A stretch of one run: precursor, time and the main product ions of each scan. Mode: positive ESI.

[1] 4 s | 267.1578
59.0495 53
71.0496 44
85.0650 46
93.0698 56
97.0647 49
99.0443 275
99.0806 41
101.0597 43
109.0651 64
119.0854 42
121.0649 40
121.1010 80
123.0806 155
125.0596 62
125.0968 40
139.0753 44
149.0963 55
167.1066 60
171.1165 41
191.1067 174
209.1172 377
210.1201 57
216.8911 53
231.1373 72
237.9082 49
244.8866 58
249.1477 197
267.1570 999

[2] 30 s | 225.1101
70.0654 53
87.0441 99
89.0598 68
95.0490 98
97.0649 69
99.0440 97
103.0390 72
107.0856 49
109.0649 98
119.0856 50
121.0648 76
123.0804 70
126.0549 50
137.0602 63
139.0752 53
149.0959 56
151.0758 53
165.0542 76
167.0704 124
178.0861 114
181.0494 111
195.1218 54
207.0654 51
207.1003 71
207.1377 109
208.0968 51
208.1322 129
225.1096 999

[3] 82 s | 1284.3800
123.0440 260
139.0389 513
147.0439 46
165.0548 168
273.0761 28
289.0698 29
291.0857 999
292.0889 108
423.1288 69

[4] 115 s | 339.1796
81.0700 31
85.0651 31
87.0441 38
95.0492 53
95.0856 43
97.0648 45
99.0441 78
103.0391 37
107.0856 35
109.0649 60
111.0805 43
121.0649 34
123.0805 55
125.0599 35
125.0962 36
127.0754 32
135.0804 53
137.0964 31
147.0810 31
149.0962 47
151.0754 33
165.0910 38
167.1070 31
193.0851 36
237.1608 31
321.1305 73
321.1685 59
339.1786 999

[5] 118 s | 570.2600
137.0597 22
151.0391 41
155.0703 25
159.0804 21
179.0702 68
181.0495 204
182.0528 23
189.0910 106
201.0910 34
219.1017 999
220.1051 130
227.0914 22

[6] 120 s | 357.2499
70.0654 999
71.0687 38
112.0869 604
113.0903 26
357.2498 179

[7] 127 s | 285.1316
57.0340 126
70.0655 87
71.0494 74
81.0700 78
83.0493 65
93.0699 79
95.0492 108
95.0856 81
97.0649 91
99.0441 147
101.0597 108
107.0856 96
109.0648 88
121.1013 76
123.0805 110
125.0597 83
125.0962 65
141.0912 89
156.0115 126
199.0965 74
211.0965 81
215.1068 65
233.1173 71
249.1486 87
251.1277 109
253.0861 76
266.1458 66
285.1310 999

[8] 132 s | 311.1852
71.0494 595
81.0700 404
93.0699 576
95.0491 596
95.0855 569
97.0648 407
99.0441 999
105.0699 443
107.0855 816
109.0648 935
109.1013 436
119.0856 431
123.0804 813
125.0598 867
125.0961 890
127.0754 423
135.0804 449
137.0961 419
145.1012 389
149.0962 445
151.0755 541
153.0911 665
165.0911 823
181.1222 452
209.1172 587
275.1637 686
293.1741 513
311.1822 714

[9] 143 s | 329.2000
69.0338 458
71.0495 454
81.0700 627
93.0699 574
95.0491 490
95.0855 789
97.0648 535
99.0441 781
107.0855 734
109.0648 555
109.1012 482
111.0805 656
119.0856 400
121.1012 451
123.0804 635
125.0597 559
125.0961 902
127.0753 403
137.0962 604
139.0754 464
149.0962 808
167.1068 999
183.1018 431
195.1015 571
209.1174 408
275.1637 439
293.1741 801
295.1533 411

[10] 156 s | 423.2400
71.0494 55
81.0701 93
83.0493 54
85.0649 70
93.0699 87
95.0492 89
95.0856 102
96.0444 117
97.0649 84
99.0442 88
107.0855 109
109.0649 94
109.1011 59
111.0805 88
121.1013 63
123.0805 88
125.0962 140
127.0753 57
135.0805 83
141.0908 54
147.0806 54
149.0964 71
151.0754 55
153.0911 65
165.0911 81
167.0704 108
405.2297 59
423.2400 999

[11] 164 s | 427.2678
59.0496 45
71.0495 26
81.0700 27
93.0699 31
95.0492 36
95.0856 35
97.0649 29
99.0441 53
107.0855 44
109.0649 43
109.1012 33
111.0806 25
119.0855 29
121.1012 24
123.0804 43
125.0597 21
125.0961 48
127.0753 29
133.1010 25
135.0807 25
143.1066 25
149.0963 25
153.0912 30
163.1118 25
165.0914 31
183.1020 35
209.1170 23
427.2668 999

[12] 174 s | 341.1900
67.0546 458
71.0494 457
71.0858 451
81.0700 785
83.0857 440
93.0699 783
95.0492 525
95.0856 878
97.0649 658
97.1012 484
99.0441 612
99.0805 559
107.0856 954
109.0648 663
109.1013 494
111.0804 476
121.1013 520
123.0805 682
125.0961 919
135.0805 680
139.0753 508
149.0963 465
151.0755 492
153.0911 999
161.0963 438
287.1636 653
305.1742 726
323.1846 467

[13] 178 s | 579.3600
67.0546 86
79.0544 83
81.0699 121
83.0493 76
85.0648 82
93.0699 105
95.0490 117
95.0856 127
97.0648 118
97.1012 85
99.0443 76
99.0806 78
107.0854 131
109.0649 103
109.1013 98
111.0804 91
121.1012 97
123.0805 116
125.0962 191
133.1010 96
137.0960 79
139.0756 80
149.0960 101
167.0707 89
189.1126 105
227.1273 145
463.2704 121
579.3535 999

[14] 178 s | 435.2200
67.0545 470
81.0700 581
93.0699 596
95.0855 628
97.0648 373
97.1012 470
99.0441 394
99.0804 437
107.0855 672
109.0647 376
109.1012 612
119.0855 357
121.1011 375
123.0805 385
125.0961 928
133.1012 375
137.0961 372
153.0911 434
165.0910 442
181.0495 430
189.1120 471
193.1223 757
208.0731 416
227.1273 455
290.2111 391
291.1928 999
293.1355 386
417.2677 426

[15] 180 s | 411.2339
71.0494 242
81.0700 241
83.0492 174
85.0649 195
93.0699 249
95.0491 217
95.0855 299
99.0440 434
107.0855 405
109.0648 253
109.1012 213
111.0804 193
121.1012 215
123.0804 295
125.0961 446
127.0753 212
127.1117 190
133.1011 200
135.0803 229
143.1066 173
145.1011 179
149.0963 230
153.0911 180
163.1117 220
165.0910 193
205.1224 268
223.1323 314
411.2366 999

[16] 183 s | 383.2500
67.0545 515
81.0700 773
93.0699 719
95.0855 822
97.1011 521
99.0440 831
99.0804 526
107.0855 683
109.0648 486
109.1012 588
111.0804 466
119.0856 563
121.1011 632
123.0804 670
125.0961 834
133.1012 475
135.0804 490
149.0961 516
163.1118 463
165.0911 451
193.1223 999
209.1171 521
223.1326 517
267.1588 706
273.1845 498
291.1945 485
305.0798 503
349.2013 469

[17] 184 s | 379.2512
71.0494 448
81.0700 646
93.0699 637
95.0855 851
99.0440 496
99.0804 497
107.0855 751
109.0648 549
109.1012 609
111.0804 502
119.0854 452
121.1012 560
123.0804 536
125.0961 999
127.1117 878
133.1011 532
135.0803 431
139.0753 472
141.0909 675
145.1011 465
147.1168 475
149.0959 479
151.1118 666
153.0910 675
155.1066 613
163.1118 430
209.1170 587
361.2376 455

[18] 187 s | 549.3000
67.0545 333
81.0700 602
83.0492 251
83.0855 314
93.0698 361
95.0491 290
95.0855 432
97.0647 347
97.1012 340
99.0440 313
107.0855 498
109.0648 301
109.1012 411
111.0805 366
119.0856 251
121.1011 291
123.0803 385
125.0960 703
135.0804 275
149.0963 292
153.0910 305
165.0900 285
184.0733 268
189.1123 428
227.1275 638
245.1374 327
335.1834 259
549.3029 999

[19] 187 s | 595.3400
67.0545 239
81.0700 425
83.0856 234
85.0646 220
93.0698 344
95.0489 230
95.0854 451
97.0648 271
97.1011 287
99.0439 228
107.0854 433
109.0647 331
109.1014 318
111.0803 238
119.0853 268
121.1013 233
123.0803 364
125.0960 550
135.0800 234
140.0682 240
141.0905 219
151.0749 250
165.0909 232
167.0705 218
189.1121 324
227.1268 286
379.2086 323
595.3471 999

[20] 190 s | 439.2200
67.0546 114
81.0700 218
83.0856 208
93.0699 236
95.0492 125
95.0855 274
97.0648 115
99.0441 162
107.0855 229
109.0648 171
109.1012 178
111.0803 172
119.0856 137
121.1011 175
123.0805 172
125.0961 241
133.1012 150
135.0804 149
135.1168 177
145.1013 144
149.0962 157
153.0910 129
163.1118 300
213.1117 189
227.1276 317
249.1462 138
250.1494 151
439.2262 999

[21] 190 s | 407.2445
67.0546 71
71.0858 49
81.0700 100
83.0857 53
85.0649 47
93.0699 80
95.0491 60
95.0855 121
97.0649 48
97.1012 58
99.0441 58
99.0805 75
107.0855 86
109.0649 60
109.1012 110
111.0805 52
119.0856 49
121.1013 72
123.0804 56
125.0961 119
133.1011 50
135.0805 64
149.0961 54
151.1117 47
153.0912 46
155.1067 76
173.1178 83
407.2429 999

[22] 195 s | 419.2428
67.0546 108
81.0700 155
83.0857 98
93.0699 119
95.0855 176
97.1012 116
99.0441 72
99.0805 89
107.0855 142
109.0649 75
109.1012 209
111.0804 76
121.1012 104
123.0804 91
125.0961 192
133.1011 92
137.0962 88
139.1118 84
151.1118 100
155.1067 109
173.1172 96
189.1121 80
227.1273 87
229.1436 124
293.2106 136
367.2486 106
385.2639 70
419.2406 999

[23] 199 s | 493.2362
81.0700 69
93.0698 65
95.0492 42
95.0855 74
97.0649 43
99.0441 61
99.0805 41
107.0856 70
109.0648 54
109.1013 55
111.0806 43
119.0856 48
121.1011 47
123.0805 62
125.0962 100
133.1013 48
135.0804 41
137.0959 40
149.0963 44
151.1114 41
153.0908 40
155.1065 46
161.0962 42
163.1119 46
165.0911 42
167.0703 47
249.1098 92
493.2373 999

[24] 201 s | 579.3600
59.0496 275
67.0546 232
81.0701 325
83.0492 217
83.0856 188
93.0699 296
95.0491 234
95.0855 339
97.1012 271
99.0804 178
107.0855 357
109.0648 192
109.1012 281
111.0804 226
119.0856 219
121.1012 193
123.0805 251
125.0961 517
131.0854 189
133.1011 185
143.1065 179
189.1122 186
201.1276 408
227.1275 313
261.1483 212
321.1692 253
463.2685 240
579.3536 999

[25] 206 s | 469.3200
67.0546 454
69.0702 337
81.0700 736
83.0857 923
93.0699 544
95.0855 674
97.0648 405
97.1012 424
99.0440 415
99.0805 434
107.0855 655
109.0648 359
109.1012 451
111.0804 690
119.0855 426
121.1012 494
123.0804 477
125.0961 999
133.1012 428
135.1167 342
147.1169 392
149.0962 351
151.1118 392
163.1117 370
175.0968 763
189.1124 400
277.2160 522
435.2756 341

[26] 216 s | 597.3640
59.0496 220
67.0546 222
71.0494 230
81.0701 424
93.0699 375
95.0490 250
95.0855 508
97.1012 270
99.0441 311
107.0855 490
109.0650 340
109.1012 314
111.0803 228
119.0855 277
121.1012 374
123.0805 364
125.0961 549
127.1116 226
133.1012 303
135.0807 238
145.1013 244
147.1169 259
149.0960 282
151.1122 241
153.0910 279
163.1118 293
165.0910 286
597.3643 999

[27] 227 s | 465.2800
67.0546 406
69.0702 365
71.0858 424
81.0700 595
83.0856 363
85.0649 281
93.0699 563
95.0491 328
95.0856 765
97.0647 356
97.1012 355
99.0806 452
105.0700 358
107.0855 711
109.0649 407
109.1013 580
119.0856 417
121.1011 419
123.0805 421
125.0961 623
133.1011 390
135.0805 330
145.1012 300
147.1168 314
149.0597 320
149.0962 314
151.1117 300
465.2845 999

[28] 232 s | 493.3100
55.0548 387
67.0546 466
69.0703 518
71.0858 433
81.0700 891
83.0857 539
85.0648 408
93.0699 633
95.0855 937
97.0647 376
97.1013 506
99.0441 492
99.0804 569
104.1069 524
107.0855 944
109.0648 478
109.1012 776
111.0804 447
119.0859 449
121.1013 601
123.0804 467
125.0960 999
127.1118 371
133.1012 620
135.1167 368
137.0961 363
149.0964 383
184.0735 538

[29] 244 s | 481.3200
67.0545 418
71.0859 479
81.0700 753
83.0857 329
93.0699 529
95.0855 773
97.1012 454
99.0805 449
107.0856 640
109.1012 635
119.0855 406
121.1013 468
123.0805 368
125.0962 749
133.1013 329
135.1170 335
139.1118 321
140.1434 393
147.1168 303
149.0962 372
153.0911 306
163.1116 378
165.0914 333
275.2004 345
293.2101 558
310.2374 370
464.3392 350
481.3176 999

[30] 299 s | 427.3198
57.0703 230
67.0546 161
69.0702 200
71.0858 210
81.0700 394
83.0856 249
85.0648 148
85.1013 192
93.0701 156
95.0855 474
97.1014 184
99.0442 202
107.0855 253
109.1012 344
119.0858 151
121.1012 259
123.1169 164
127.0754 192
133.1010 237
135.1170 176
161.0967 147
175.1118 204
211.1326 155
339.2688 254
340.2762 676
381.3154 999
382.3187 321
409.3058 221

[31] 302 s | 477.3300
57.0704 76
71.0858 20
81.0336 50
81.0700 25
89.0598 36
93.0699 26
95.0856 36
109.0285 25
109.1011 33
121.1014 26
127.0389 308
128.0423 21
153.0183 113
171.0287 126
199.0236 999
200.0272 110
217.0344 379
218.0371 35
255.0863 20
273.0966 142
329.1593 72
447.3473 30
477.3315 96

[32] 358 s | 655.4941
57.0704 22
59.0495 27
71.0865 22
81.0702 111
89.0597 22
93.0697 27
95.0853 23
99.0440 26
109.1014 33
111.1166 22
121.1012 33
151.1137 27
183.1022 22
218.0795 23
237.1483 23
345.8961 24
411.3623 999
412.3658 260

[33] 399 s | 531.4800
73.0288 50
90.9766 561
158.9645 390
226.9513 318
531.4863 999

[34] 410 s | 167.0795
87.0442 499
109.0762 30
124.0870 999
125.0710 90
125.0822 134
125.0904 77
126.0661 28
150.0661 30
167.0795 277

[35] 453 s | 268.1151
73.0287 39
86.0600 39
87.0442 552
90.9767 620
98.9842 65
101.0598 694
102.0631 39
132.9871 40
158.9642 154
172.0970 727
173.1005 57
186.1125 999
187.1161 115
194.0793 32
208.0943 53
209.1178 32
268.1153 232

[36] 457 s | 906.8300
90.9767 274
158.9644 395
200.1233 44
215.1402 44
216.2040 41
226.9517 999
351.2342 56
362.9263 103
371.0885 53

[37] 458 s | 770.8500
90.9766 425
91.9302 23
158.9642 469
226.9516 999
227.9548 29
294.9395 23
362.9258 159
430.9154 24

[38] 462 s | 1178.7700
90.9767 335
158.9642 405
226.9517 999
227.9559 30
294.9384 25
362.9267 130
430.9145 86

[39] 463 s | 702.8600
59.0496 32
90.9766 393
158.9641 478
184.0727 27
226.9516 999
227.9556 35
294.9385 46
362.9265 152
430.9143 32

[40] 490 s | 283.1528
59.0496 75
71.0494 86
81.0700 144
89.0601 127
95.0492 250
95.0856 117
97.0654 194
99.0441 371
99.0808 96
105.0338 109
107.0491 295
107.0856 123
111.0803 113
121.1015 109
123.0808 88
133.0855 99
149.0959 80
153.0906 86
159.1170 94
163.0756 107
177.0915 74
183.1022 92
205.1222 291
207.1018 74
247.1333 154
261.0420 86
265.1434 389
283.1516 999

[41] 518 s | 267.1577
59.0496 146
71.0493 38
81.0702 33
93.0697 54
95.0492 37
95.0856 40
97.0647 45
99.0440 336
99.0804 40
105.0700 57
107.0856 52
109.0647 56
119.0851 37
121.1013 54
123.0802 64
125.0595 36
127.0755 35
145.1009 56
147.1169 54
149.0961 97
167.1066 124
189.1267 103
191.1068 48
207.1377 38
209.1170 310
231.1379 113
249.1487 195
267.1565 999

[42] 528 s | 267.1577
59.0497 168
71.0494 43
81.0701 43
93.0702 55
95.0854 45
97.0647 63
99.0442 237
107.0851 60
109.0649 95
121.1015 105
123.0804 108
125.0598 51
125.0958 47
127.0758 44
135.0801 57
145.1010 41
147.1172 41
149.0962 62
161.0959 39
167.1065 63
173.0965 60
189.1271 101
191.1065 134
203.1435 46
209.1174 281
231.1384 139
249.1471 217
267.1564 999

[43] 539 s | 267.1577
59.0496 123
85.0646 44
93.0700 54
95.0489 43
95.0854 55
97.0647 39
99.0441 218
107.0852 101
109.0648 53
121.1007 41
123.0804 55
125.0595 54
127.1122 31
131.0864 36
133.1017 34
149.0960 105
167.1066 38
171.1168 45
173.0962 32
189.1278 61
191.1068 58
197.1160 30
203.1064 33
207.1372 33
209.1167 289
231.1378 51
249.1476 164
267.1566 999

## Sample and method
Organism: Homo sapiens
Mass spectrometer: Q Exactive
Run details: method: C18 reverse phase, positive ESI, Q Exactive; material: oral cavity swab; time: day 1; extract: ethanol-water (9:1)
